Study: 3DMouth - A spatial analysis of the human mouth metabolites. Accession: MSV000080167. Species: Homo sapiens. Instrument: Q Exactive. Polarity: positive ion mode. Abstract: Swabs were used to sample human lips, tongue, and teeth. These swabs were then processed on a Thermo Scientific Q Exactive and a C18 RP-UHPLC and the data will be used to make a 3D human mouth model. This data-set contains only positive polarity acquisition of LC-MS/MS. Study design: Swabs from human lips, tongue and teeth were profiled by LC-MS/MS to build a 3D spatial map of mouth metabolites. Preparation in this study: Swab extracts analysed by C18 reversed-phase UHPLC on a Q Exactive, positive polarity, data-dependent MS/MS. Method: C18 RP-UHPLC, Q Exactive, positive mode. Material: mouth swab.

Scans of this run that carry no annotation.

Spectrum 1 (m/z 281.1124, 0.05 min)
89.0610 292
107.0705 318
147.0570 71
149.0253 71
149.0722 28
150.0273 32
175.0500 146
193.0638 61
193.0968 236
219.0761 1000
220.0795 148
237.0651 20
237.0867 424
238.0933 67

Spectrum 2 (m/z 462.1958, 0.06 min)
80.9017 30
80.9860 31
83.0502 49
84.0911 33
87.0450 63
98.9710 33
99.0456 155
111.0455 139
113.0604 39
127.0768 55
129.0563 145
130.0403 31
155.0701 1000
156.0751 66
173.0824 67
178.9398 32
215.0948 199
215.8684 34
217.1089 59
243.1250 62
387.1727 41
431.1902 522
432.2009 138

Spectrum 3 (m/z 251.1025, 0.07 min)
87.0453 285
89.0605 128
101.0613 46
103.0757 480
121.0775 81
124.0766 49
141.0555 49
147.0569 190
149.0719 85
175.0526 301
189.1469 49
193.0634 745
194.0658 80
197.1198 56
251.1021 1000

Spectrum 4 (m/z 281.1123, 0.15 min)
89.0610 264
107.0717 249
147.0550 109
149.0239 23
175.0504 120
193.0625 28
193.0999 245
219.0761 1000
220.0788 135
237.0863 358
238.0934 70

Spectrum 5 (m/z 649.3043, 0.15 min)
111.0454 107
119.9924 73
155.0722 1000
156.0750 74
170.1148 60
173.0829 281
217.1073 463
365.4047 68
377.1824 63
405.4456 74
552.3431 71

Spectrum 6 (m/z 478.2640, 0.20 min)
88.0764 91
88.9753 58
96.9645 55
155.0703 651
156.0748 78
173.0833 254
217.1094 93
219.0770 58
269.7864 59
333.8886 62
386.8261 83
389.1856 93
433.2066 1000
434.2174 308
478.2641 625

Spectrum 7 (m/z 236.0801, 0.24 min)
83.0867 22
87.0451 25
90.9778 22
101.0610 52
111.0446 36
129.0561 27
155.0701 206
159.0342 20
163.0297 56
169.9350 59
173.0829 94
174.0860 24
177.0561 23
181.0399 51
183.9123 139
185.9300 57
193.1000 65
201.9225 327
203.9381 256
213.9222 1000
214.0881 50
214.9260 78
217.1097 47
219.9328 171
231.9325 195
236.0801 224

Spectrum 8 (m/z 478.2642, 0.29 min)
112.8972 386
114.0926 52
122.9259 203
155.0716 114
172.9533 74
186.9801 50
196.8779 380
196.9530 61
203.0352 69
212.8550 246
214.9653 258
283.0046 224
283.9311 66
298.8444 263
298.9878 55
301.0150 103
301.9374 64
301.9680 56
316.9978 102
348.8225 208
359.0045 1000
364.7954 71
377.0179 101
381.1106 518
381.9019 67
382.1163 78
414.7604 54
419.0334 69

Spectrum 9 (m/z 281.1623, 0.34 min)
112.8959 41
114.0915 459
114.8932 21
115.0948 27
158.1173 123
245.1855 1000
246.1887 142

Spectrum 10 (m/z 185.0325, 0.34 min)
84.9602 470
86.0969 499
87.1011 58
98.9865 77
102.9717 174
112.8959 1000
114.0928 108
116.9735 59
116.9972 134
117.9812 103
119.9971 59
120.9809 182
124.9376 102
124.9999 327
126.0235 51
132.9582 61
133.9660 51
135.0076 291
137.9713 53
140.0706 91
142.0193 73
144.9942 57
150.9693 54
153.0184 57
156.9745 148
157.0971 163
158.0144 51
158.0813 74
160.0279 191
162.9692 80
163.0024 346
172.9521 283
174.9851 186
180.9420 56
181.0133 72
181.9598 50

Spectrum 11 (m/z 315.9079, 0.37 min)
112.8891 60
112.8958 292
114.8937 66
132.1033 65
144.1396 54
148.0056 114
154.9436 120
156.8853 792
158.8850 57
172.9520 678
174.8872 94
174.8995 56
180.9064 137
190.9628 428
196.8806 745
196.9545 40
212.8534 51
214.8522 58
214.9660 585
216.1259 181
217.9378 625
219.9388 49
232.9750 89
236.9408 542
237.9440 48
252.9183 289
254.9514 1000
255.9565 59
256.9061 197
261.0173 121
264.8901 60
270.9284 435
274.9063 212
274.9230 219
274.9855 76
280.9522 44

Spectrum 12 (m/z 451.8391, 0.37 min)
112.8973 164
136.9414 38
155.0719 158
156.0752 47
156.8875 143
172.9542 50
174.8982 178
185.9612 40
196.8795 326
212.8541 567
214.8522 152
217.9379 267
229.9765 63
255.8962 112
256.8941 142
274.8999 1000
292.8186 40
292.9139 189
298.8303 133
308.8789 97
310.8195 93
314.8036 74
316.8344 46
326.8899 57
328.8344 178
332.8065 38
341.1520 40
353.8656 69
354.8673 67
371.8733 44
372.8670 354
390.8767 235
408.7982 36
414.2959 37
434.2171 157
435.2174 71

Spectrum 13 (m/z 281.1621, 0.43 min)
89.0601 23
107.0705 22
114.0915 419
115.0947 27
158.1173 122
219.0760 71
237.0866 25
245.1854 1000
246.1888 141

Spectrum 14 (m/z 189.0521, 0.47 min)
85.0298 195
86.0969 1000
87.0454 144
87.1008 38
88.0769 68
99.0444 122
100.0760 448
103.0426 40
105.9359 31
105.9644 120
113.9650 41
114.0928 106
118.0872 33
123.9470 105
125.9625 37
128.0722 263
128.9507 317
130.0509 30
137.0132 33
144.1029 31
144.1381 280
145.0516 104
145.0778 112
146.9611 377
149.0724 85
149.9625 75
161.0832 196
162.0927 36
163.0300 108
166.9453 32
171.0567 90
171.0673 87
172.9543 37
178.9500 32
181.0398 32
189.0549 122

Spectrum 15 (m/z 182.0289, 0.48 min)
90.9481 42
91.0547 29
113.9638 334
116.9663 177
119.0493 75
123.0441 140
123.0915 38
130.9818 193
131.9535 27
131.9741 246
136.0755 367
137.0793 36
141.9584 54
144.9973 124
147.0438 70
155.9740 25
156.9971 66
158.0167 37
158.9778 22
159.0129 1000
159.9688 119
160.0134 106
161.0092 44
165.0544 170
166.0581 20
172.9516 26
175.0080 25
176.9728 34

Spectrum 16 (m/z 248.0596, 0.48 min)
84.9608 42
100.0769 61
103.0402 47
111.0450 62
114.0931 397
115.0771 41
115.0964 307
116.0978 92
118.0880 853
126.0560 37
132.1031 49
143.0710 37
144.9986 60
151.0289 51
159.1227 52
160.1237 50
162.0253 34
173.0828 51
177.0456 60
192.9118 35
194.9563 62
203.0519 241
204.0121 33
206.9561 47
210.9523 140
221.0362 63
222.0227 53
224.9303 64
224.9445 65
224.9677 1000
225.0470 33
225.9676 133
230.0951 42
231.0906 39
232.0741 42
237.9113 45

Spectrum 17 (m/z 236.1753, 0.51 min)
87.0452 36
88.0761 798
89.0803 56
148.0886 48
149.0708 354
149.1084 20
155.0723 101
163.0288 27
172.9547 53
173.0831 40
176.0819 131
193.1113 46
201.9245 39
203.9412 43
207.1364 1000
208.1400 138
213.9255 177
213.9434 58
219.9353 33
231.9353 47
236.1753 649

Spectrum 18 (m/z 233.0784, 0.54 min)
83.0501 16
84.9610 13
85.0289 484
86.0328 36
87.0450 17
88.0229 45
100.0767 22
101.0613 52
111.0455 91
113.9652 52
128.0719 43
129.0545 72
130.0880 43
131.9760 45
145.0776 17
147.0667 13
155.0701 153
163.0296 16
171.0656 96
172.9520 159
173.0809 312
174.0863 19
188.9244 81
190.9653 114
193.9331 135
199.0988 15
207.0559 19
208.9609 13
209.9613 16
210.9517 162
211.9405 259
215.0850 79
216.0845 16
217.1068 357
229.9296 16
233.0820 1000

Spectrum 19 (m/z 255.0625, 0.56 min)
84.9608 31
89.0602 268
103.0763 25
107.0718 151
114.1289 79
121.0768 25
123.0931 29
130.1604 34
132.1036 78
133.0266 21
133.0871 32
149.0708 1000
149.1332 22
150.0763 101
167.0833 40
172.9538 25
192.0793 116
193.0999 378
194.1030 22
209.1053 43
210.1386 23
232.9297 23
233.9248 34
236.9417 23
237.0584 22
239.1519 40
250.9378 25

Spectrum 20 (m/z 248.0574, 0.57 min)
75.9811 62
84.0456 63
84.9608 101
85.0481 57
100.0771 85
111.0452 238
114.0928 832
115.0768 239
115.0960 506
116.0978 277
118.0878 967
124.0885 95
129.0562 261
136.0617 539
155.0709 76
160.1242 77
161.0824 81
173.0824 92
192.9135 67
203.9414 93
207.0817 72
210.9234 121
215.0915 60
221.0723 82
222.0464 110
224.9301 265
224.9671 1000
225.0447 80
225.9676 71
232.0748 224
237.9112 107
238.9182 65
240.0562 125

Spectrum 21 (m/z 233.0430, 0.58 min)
83.0503 32
84.9608 30
85.0289 1000
86.0330 90
86.0973 24
87.0452 33
88.0227 76
89.0608 59
101.0612 66
111.0443 147
113.9649 64
128.0717 29
129.0561 111
130.0881 21
131.9752 25
147.0667 33
155.0700 239
170.9157 24
171.0649 147
172.9383 24
172.9545 178
173.0808 592
188.9243 133
190.9626 124
193.9298 188
199.0981 23
207.0571 24
208.9610 20
209.9608 28
210.9516 285
211.9401 316
217.1066 578
229.9308 24
233.0465 884

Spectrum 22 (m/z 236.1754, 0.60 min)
84.9613 24
87.0454 99
88.0399 136
88.0762 397
89.0611 79
101.0605 45
113.0612 22
148.0884 29
149.0729 189
149.1085 23
151.0882 58
155.0704 162
163.0285 56
172.9542 35
173.0826 27
175.1251 22
179.1079 25
181.0390 22
183.9138 32
193.1000 97
195.1237 28
201.9252 105
203.9410 79
207.1363 1000
208.1431 174
212.9454 34
213.9254 382
213.9427 122
214.0887 66
214.9268 23
217.1092 23
218.1122 25
218.1311 29
219.9365 65
231.9364 70
236.1752 717

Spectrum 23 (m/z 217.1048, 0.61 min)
83.0496 23
89.0237 5
89.0601 19
101.0600 26
111.0442 85
112.0489 6
114.0928 5
127.0753 8
129.0546 50
147.0651 5
155.0700 166
156.0735 18
172.9524 18
173.0806 162
174.0840 18
190.9640 11
194.9431 8
199.0963 17
200.0459 8
217.1045 1000

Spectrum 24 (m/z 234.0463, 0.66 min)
83.0504 86
85.0289 214
86.0331 96
86.0613 47
87.0455 119
88.0227 53
88.0762 365
89.0611 137
101.0601 220
103.0402 82
111.0455 366
113.9650 93
128.0721 115
129.0562 214
131.9756 54
149.0709 152
155.0723 485
155.9763 38
163.0299 104
171.0678 101
172.9520 277
173.0808 818
174.0864 87
179.1083 75
188.9273 256
190.9627 177
193.9299 393
199.0988 101
207.1389 45
210.9515 412
211.9404 608
212.9467 37
214.0894 99
217.1068 1000
218.1135 122
229.9305 42

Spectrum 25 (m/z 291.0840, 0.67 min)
78.0428 26
80.0466 28
80.0508 176
84.9122 122
84.9602 289
87.0455 29
97.0293 60
100.1320 29
114.0925 58
120.9817 34
121.0296 40
150.9841 28
158.1193 39
159.1228 126
159.9092 30
207.0189 34
222.0546 221
240.0472 35
240.0692 149
265.0602 293
266.0447 228
267.8868 114
268.8906 469
273.2796 28
276.0338 394
285.8962 89
291.0852 1000

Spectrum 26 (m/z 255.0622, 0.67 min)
84.9609 22
89.0601 477
102.0926 20
106.0659 40
107.0717 153
107.0867 24
133.0858 255
148.1134 22
149.0708 1000
150.0746 111
167.0830 38
175.1251 62
177.1138 47
192.0764 627
193.0652 27
193.0822 125
193.0999 284
194.1030 25
209.1063 340
210.1094 83
213.9255 65
224.1661 38
239.1486 307
255.0645 46

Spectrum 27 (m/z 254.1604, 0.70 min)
87.0453 44
89.0601 274
102.0928 40
103.0404 52
103.0757 51
107.0719 67
133.0858 126
148.1138 32
149.0708 377
150.0755 24
175.1227 51
192.0764 1000
193.0822 134
193.1000 126
209.1030 591
210.1062 89
213.9256 48
239.1483 150

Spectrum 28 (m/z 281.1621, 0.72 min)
87.0453 34
88.0770 110
89.0602 135
99.0458 21
107.0707 146
114.0915 479
149.0245 25
158.1173 133
175.0519 30
193.0970 148
203.0256 164
219.0762 452
220.0832 80
221.0362 75
237.0868 143
238.0922 26
245.1856 1000
246.1892 137
251.1660 78

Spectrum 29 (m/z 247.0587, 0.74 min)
114.0915 344
115.0948 317
116.0980 17
158.1174 53
159.1208 84
160.1239 12
215.0920 21
224.9663 15
247.0587 1000

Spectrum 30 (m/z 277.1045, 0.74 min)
88.0719 26
88.0770 160
91.9261 35
100.1124 1000
101.1108 29
101.1168 106
128.0717 31
149.0232 465
155.0724 127
173.0822 98
184.0547 95
186.0518 40
233.0707 27
237.9126 26
245.1011 26
255.9193 31
261.1352 89
272.0872 25
272.9250 29

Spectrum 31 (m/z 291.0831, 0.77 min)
80.0507 183
84.9124 180
84.9610 291
97.0293 49
102.9714 42
114.0919 59
115.0956 29
120.9821 61
149.1051 30
158.1189 35
159.1231 37
172.8727 33
188.9268 49
222.0544 256
240.0649 229
248.0372 67
265.0601 361
266.0493 237
267.8854 65
268.8907 414
276.0287 619
283.0728 57
285.8983 43
291.0834 1000

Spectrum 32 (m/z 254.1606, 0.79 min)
87.0454 28
89.0611 159
103.0393 43
103.0767 30
133.0859 94
148.1139 27
149.0708 129
175.0525 30
175.1255 37
192.0519 29
192.0764 1000
193.0825 116
193.0991 33
209.1029 587
210.1096 74
213.9257 25
239.1485 95

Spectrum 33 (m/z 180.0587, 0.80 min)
111.9686 41
116.9663 52
120.0539 8
121.0662 17
123.0445 9
123.0569 26
123.0932 22
124.0524 19
125.1084 7
128.9877 15
129.9799 22
129.9872 24
130.9818 137
136.0773 21
137.0724 14
137.0837 17
138.0679 39
139.1246 24
139.9840 30
140.1083 18
142.0412 22
147.0806 21
149.0722 8
150.0268 7
151.0459 14
152.0838 36
157.9507 26
157.9825 18
158.9788 136
159.0151 15
163.0521 45
165.0377 40
174.9850 46
176.9477 18
176.9770 11
180.0587 1000

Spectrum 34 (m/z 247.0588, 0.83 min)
84.9607 9
114.0915 446
115.0949 358
116.0981 23
118.0873 9
158.1197 61
159.1210 120
181.0193 10
224.9654 11
247.0588 1000

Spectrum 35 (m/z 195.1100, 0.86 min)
83.0868 86
89.0610 391
93.0709 43
97.0661 142
98.0614 231
98.9854 70
100.1131 30
107.0500 27
109.9598 28
113.9648 24
114.0926 61
114.1279 235
116.9664 133
121.0300 67
130.9743 23
130.9817 114
131.9538 26
133.0875 107
134.0980 23
135.0440 426
136.0473 90
136.9322 22
142.0391 413
144.9973 118
149.0726 78
149.9622 43
151.0465 89
154.9436 161
172.9521 1000
172.9945 226
177.0675 30
178.0633 161
188.9260 30
190.9628 642

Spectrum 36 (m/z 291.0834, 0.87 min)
80.0508 190
84.9127 158
84.9610 168
85.8697 37
97.0295 74
114.0927 75
158.1187 89
159.1229 82
167.0360 48
192.0552 39
221.0345 39
222.0559 73
240.0685 75
265.0646 154
266.0467 82
267.8854 59
268.8951 366
276.0342 213
291.0832 1000

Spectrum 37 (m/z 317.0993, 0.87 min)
75.8824 130
123.0927 336
245.9638 176
255.0830 188
275.0089 235
285.9062 158
289.0135 199
289.0399 1000

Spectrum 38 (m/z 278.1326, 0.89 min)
88.0761 1000
100.1123 394
101.1169 77
111.0450 21
128.0723 59
149.0232 780
155.0721 91
167.0356 22
173.0829 94
175.0498 21
186.0520 76
192.0765 165
193.0990 54
217.1087 27
218.9321 52
219.0600 21
228.9150 25
251.1636 110
256.9106 23
261.1370 77
262.1207 30
274.9238 61

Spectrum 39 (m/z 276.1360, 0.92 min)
100.1124 1000
101.1157 66
132.0582 36
141.0116 41
167.0275 33
172.9546 48
184.0521 140
186.0515 21
220.0761 21
270.9301 27

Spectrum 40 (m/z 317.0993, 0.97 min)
100.0770 1000
111.0477 222
123.0926 279
136.1358 230
140.0685 235
155.1329 234
167.1195 288
176.0932 272
216.1261 607
260.9483 277
285.8956 301
294.8702 291
297.3659 312
302.3359 255
303.2967 250
311.8813 281
